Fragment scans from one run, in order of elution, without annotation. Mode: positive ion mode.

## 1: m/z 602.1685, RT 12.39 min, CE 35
      mass         RA
---------------------
   381.375        999
   584.353        177
   402.387         63
   274.242         54
   297.219         50

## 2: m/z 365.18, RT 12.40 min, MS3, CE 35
      mass         RA
---------------------
   305.123        999
   347.232        690
   203.130        124
   245.056         70
   185.049         47
   275.115         40
   335.442         21

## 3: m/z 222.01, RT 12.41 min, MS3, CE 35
      mass         RA
---------------------
   204.057        999
   100.623         45

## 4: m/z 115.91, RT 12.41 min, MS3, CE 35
      mass         RA
---------------------
    69.987        999

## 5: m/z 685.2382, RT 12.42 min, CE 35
      mass         RA
---------------------
   666.992        999
   463.082        751
   342.938        587
   324.938        284
   464.181        254
   648.824        214
   505.121        109
   486.994         93
   587.164         91
   648.201         75
   624.697         63
   522.116         32
   450.699         31
   343.993         27
   288.903         23

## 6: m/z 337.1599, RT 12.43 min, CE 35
      mass         RA
---------------------
   221.962        999
   116.017        499
   203.993         97

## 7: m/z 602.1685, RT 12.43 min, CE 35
      mass         RA
---------------------
   381.206        999
   402.102        378
   200.178        322
   259.920        311
   538.873        285
   583.250        224
   584.034        165
   511.716        119
   310.259         99
   422.218         99
   274.119         95
   217.278         77
   486.068         69

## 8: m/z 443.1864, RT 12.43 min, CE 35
      mass         RA
---------------------
   397.159        999
   221.943        437
   203.983        317
   327.391        224
   389.188        207
   405.232         71
   217.184         62

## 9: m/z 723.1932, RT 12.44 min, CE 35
      mass         RA
---------------------
   381.191        999
   382.088        325
   413.408         59
   625.964         55
   501.711         44
   295.167         20

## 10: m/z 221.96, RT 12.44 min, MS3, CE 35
      mass         RA
---------------------
   204.118        999

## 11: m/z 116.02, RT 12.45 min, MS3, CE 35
      mass         RA
---------------------
    69.966        999

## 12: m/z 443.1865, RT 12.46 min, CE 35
      mass         RA
---------------------
   397.172        999
   435.083        531
   222.068        425
   332.414        206
   425.211        182
   352.990        140
   204.082        104
   367.221         81
   280.963         64
   125.929         60
   383.173         51
   344.668         29

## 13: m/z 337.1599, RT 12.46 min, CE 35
      mass         RA
---------------------
   222.056        999
   115.934        439
   203.984        107

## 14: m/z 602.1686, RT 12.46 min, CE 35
      mass         RA
---------------------
   381.027        999
   259.989        781
   311.161        535
   583.265        411
   309.994        400
   297.162        365
   497.578        218
   412.507        188
   291.886        151
   503.878        149

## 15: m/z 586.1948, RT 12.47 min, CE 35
      mass         RA
---------------------
   365.201        999

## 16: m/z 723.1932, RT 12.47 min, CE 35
      mass         RA
---------------------
   381.105        999
   382.205        639
   570.080        297
   692.561         99
   604.095         94
   503.065         87
   478.970         79
   247.011         62
   686.161         62
   697.527         50

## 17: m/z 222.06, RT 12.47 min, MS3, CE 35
      mass         RA
---------------------
   204.081        999

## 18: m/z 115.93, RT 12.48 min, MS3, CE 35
      mass         RA
---------------------
    69.966        999

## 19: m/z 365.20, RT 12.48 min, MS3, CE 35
      mass         RA
---------------------
   305.181        999
   347.115        473
   275.368        106
   203.127        105
   185.194         27
   316.994         22

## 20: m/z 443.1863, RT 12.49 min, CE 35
      mass         RA
---------------------
   221.936        999
   397.076        663
   301.676        267
   204.098        261
   424.963        169
   322.875        150
   281.331         73
   311.259         67
   345.083         64
   395.112         54
   149.073         40
   245.095         37
   337.150         37
   383.155         32
   407.175         21

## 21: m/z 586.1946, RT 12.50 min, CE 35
      mass         RA
---------------------
   365.161        999
   475.193         23

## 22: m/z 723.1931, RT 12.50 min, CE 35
      mass         RA
---------------------
   381.138        999
   626.206        602
   689.870        377
   552.635        192
   559.071        139
   369.073        115
   668.219        101
   382.329         80
   664.272         60

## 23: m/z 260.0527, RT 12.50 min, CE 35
      mass         RA
---------------------
   250.565        999
   242.076        936

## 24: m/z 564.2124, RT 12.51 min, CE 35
      mass         RA
---------------------
   467.076        999
   222.047        337
   546.657        221
   325.279        179
   223.194        174
   341.887        168
   404.339        155
   393.940        153
   344.158        134
   433.268        132
   342.918        114
   547.307        111
   552.609         95
   395.143         79
   377.345         66
   346.985         58
   305.998         51
   432.292         47
   465.173         44
   325.928         39
   328.248         33
   534.718         31
   225.896         23
   529.038         23
   464.184         22

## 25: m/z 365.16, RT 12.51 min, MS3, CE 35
      mass         RA
---------------------
   305.144        999
   347.100        331
   202.960        115
   245.034         79
   185.208         76
   275.221         63
   287.108         24
   273.464         22

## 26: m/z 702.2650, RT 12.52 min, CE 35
      mass         RA
---------------------
   479.068        999
   481.166        938
   480.156        828
   684.346        714
   636.550        615
   644.941        413
   337.664        406
   275.937        278
   654.250        272
   443.108        207
   580.324        189
   323.832        127
   494.302        117
   442.470        108
   603.752         91
   258.891         91
   606.342         71

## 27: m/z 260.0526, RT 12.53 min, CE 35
      mass         RA
---------------------
   241.987        999
   113.951        231
   105.038        193
   159.047        116
   199.134         96
   206.196         75

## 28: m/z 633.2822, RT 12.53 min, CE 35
      mass         RA
---------------------
   615.365        999
   598.345        507
   469.267        369
   616.293        234
   368.290        105
   451.228         99
   377.200         47
   486.273         43
   580.445         30
   359.254         30
   385.318         26
   452.267         21

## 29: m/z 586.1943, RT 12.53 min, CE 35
      mass         RA
---------------------
   365.167        999

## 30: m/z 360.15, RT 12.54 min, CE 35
      mass         RA
---------------------
   343.044        999
   324.924        395
   222.115        115
   342.361        108
   281.147         86
   306.335         73
   288.931         40
   307.051         40
   204.055         39
   340.375         31
   271.200         20

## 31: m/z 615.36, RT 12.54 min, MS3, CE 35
      mass         RA
---------------------
   598.412        999
   597.306        516
   367.262        361
   468.301        267
   239.179        245
   450.234        193
   424.238        165
   359.206         87
   211.117         63
   486.234         56
   571.333         50
   580.314         40
   256.122         37
   350.243         37
   377.264         34
   579.081         27
   349.277         26
   440.287         25
   553.082         25
   222.096         24
   451.169         22

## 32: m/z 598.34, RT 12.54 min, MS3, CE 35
      mass         RA
---------------------
   581.391        999
   580.282        297
   341.201        244
   563.339        205
   342.199        148
   451.391        101
   359.026         58
   407.771         56
   564.486         54
   368.200         40
   397.220         34
   434.485         33
   535.421         29
   222.933         27
   386.319         27

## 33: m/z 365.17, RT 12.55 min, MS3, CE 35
      mass         RA
---------------------
   305.127        999
   347.238        522
   239.856        122
   335.227         79
   202.888         65
   245.059         50

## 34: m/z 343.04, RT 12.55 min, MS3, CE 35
      mass         RA
---------------------
   325.084        999
   307.098        182

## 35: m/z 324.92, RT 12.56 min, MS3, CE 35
      mass         RA
---------------------
   291.255        999

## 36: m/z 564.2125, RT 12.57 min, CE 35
      mass         RA
---------------------
   221.993        999
   392.873        396
   342.273        358
   546.102        337
   203.868        331
   545.090        282
   343.077        184
   168.052        146
   406.001        125
   323.989        120
   450.285        104
   448.102         94
   327.029         79
   277.186         74
   504.691         50
   527.064         45
   211.110         31
   346.968         28
   325.280         25

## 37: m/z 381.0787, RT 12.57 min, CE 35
      mass         RA
---------------------
   301.812        999
   363.302        202
   222.200         70
   321.297         61

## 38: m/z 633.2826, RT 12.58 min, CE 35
      mass         RA
---------------------
   615.385        999
   598.365        457
   469.326        330
   616.322        185
   451.259         94
   368.200         76
   580.307         46
   377.249         46
   486.331         43
   385.269         39
   597.412         36
   367.334         23
   359.239         21

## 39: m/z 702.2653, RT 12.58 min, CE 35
      mass         RA
---------------------
   644.695        999
   480.995        859
   453.009        667
   479.258        635
   594.628        202
   504.042        168

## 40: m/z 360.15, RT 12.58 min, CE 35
      mass         RA
---------------------
   342.963        999
   324.888        305
   281.177        131
   306.828        126
   222.034        105
   342.275         66
   204.035         47
   162.878         41
   288.833         39
   305.960         34
   271.228         28
   351.921         21

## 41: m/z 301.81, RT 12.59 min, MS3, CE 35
      mass         RA
---------------------
   253.595        999
   271.579        356
   283.626        177
   292.786        126
   143.948         24

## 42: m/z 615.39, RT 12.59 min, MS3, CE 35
      mass         RA
---------------------
   598.507        999
   597.552        687
   367.274        475
   450.254        381
   239.152        352
   468.457        300
   424.444        114
   486.218         69
   377.245         68
   359.420         66
   553.278         51
   579.485         46
   440.563         42
   211.079         42
   571.101         37
   580.403         30
   341.218         28
   221.964         28
   510.286         26
   332.451         26
   256.166         26
   451.331         25
   425.150         24

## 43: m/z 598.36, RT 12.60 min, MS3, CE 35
      mass         RA
---------------------
   581.358        999
   580.302        310
   563.165        200
   342.183        170
   341.242        133
   359.354         76
   451.465         44
   452.248         40
   368.156         39
   552.410         36
   433.391         35
   469.460         31
   434.251         29
   564.376         28
   536.381         24

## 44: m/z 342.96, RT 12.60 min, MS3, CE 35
      mass         RA
---------------------
   325.022        999
   162.911        475
   288.766        227
   306.810         93

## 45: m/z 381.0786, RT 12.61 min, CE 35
      mass         RA
---------------------
   363.051        999
   301.735        687
   321.258        187
   296.331         72
   360.945         65
   338.134         31

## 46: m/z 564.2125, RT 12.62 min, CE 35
      mass         RA
---------------------
   222.017        999
   392.997        247
   203.848        230
   466.172        199
   342.934        196
   341.884        150
   546.074         85
   324.150         83
   360.893         78
   305.043         48
   453.377         46
   185.971         40
   328.236         36
   347.261         33
   527.972         31
   527.214         31
   405.871         23
   547.566         20

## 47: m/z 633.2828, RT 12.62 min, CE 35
      mass         RA
---------------------
   615.390        999
   598.355        499
   469.208        314
   616.351        180
   368.221         84
   580.241         79
   451.248         69
   486.224         47
   597.549         43
   377.303         43
   385.362         24
   452.234         23
   599.284         22

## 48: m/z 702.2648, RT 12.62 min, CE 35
      mass         RA
---------------------
   479.243        999
   685.034        759
   291.788        548
   421.389        142
   482.269        101

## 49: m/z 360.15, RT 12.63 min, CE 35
      mass         RA
---------------------
   342.872        999
   324.966        219
   281.169        186
   162.998         43
   324.203         40
   222.068         30
   331.911         26
   288.329         25

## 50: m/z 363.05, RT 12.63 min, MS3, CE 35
      mass         RA
---------------------
   234.217        999

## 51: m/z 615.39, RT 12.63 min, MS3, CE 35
      mass         RA
---------------------
   598.494        999
   597.372        700
   367.235        481
   468.275        207
   450.428        197
   239.105        192
   424.288        163
   359.282         88
   580.464         84
   579.293         71
   571.634         65
   553.301         59
   581.522         46
   440.406         40
   324.373         38
   211.347         38
   486.434         38
   223.153         37
   342.210         36
   554.371         27
   432.384         26
   213.046         22

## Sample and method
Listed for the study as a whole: food metagenome, blank sample
Instrument: LTQ-FT (Thermo Fisher Scientific)
This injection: food: Yogurt; organism: food metagenome
Dataset: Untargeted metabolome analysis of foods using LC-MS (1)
